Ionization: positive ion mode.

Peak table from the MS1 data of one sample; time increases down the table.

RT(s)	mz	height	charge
104	143.959	2.7e1	-
104	118.947	8.2e0	-
105	175.033	4.1e0	-
105	128.950	2.4e1	-
105	214.997	7.5e0	-
105	165.059	5.1e0	-
106	101.041	1.3e1	-
106	119.052	6.3e0	-
106	114.970	1.6e1	-
106	130.039	1.5e1	-
106	163.934	6.1e0	-
107	107.948	7.1e0	-
110	635.208	2.7e1	-
110	277.060	7.7e0	-
112	143.976	1.9e1	-
112	115.957	5.1e0	-
113	123.046	2.5e1	-
114	290.963	4.9e1	-
114	119.048	1.7e1	-
116	111.028	3.0e1	-
116	114.976	1.6e1	-
116	130.000	4.1e0	-
117	141.957	5.9e1	-
117	169.014	2.3e1	-
117	185.966	3.0e0	-
118	102.095	6.1e0	-
119	210.943	7.1e0	-
120	130.970	6.2e1	-
122	113.967	2.8e1	-
122	210.929	1.3e1	-
122	141.957	6.6e1	-
124	158.012	2.0e1	-
125	149.960	1.1e1	-
125	143.976	1.1e1	-
126	139.024	1.9e1	-
126	117.963	5.4e0	-
127	182.981	1.5e1	-
128	347.883	4.1e0	-
128	112.963	5.1e0	-
129	110.020	8.7e0	-
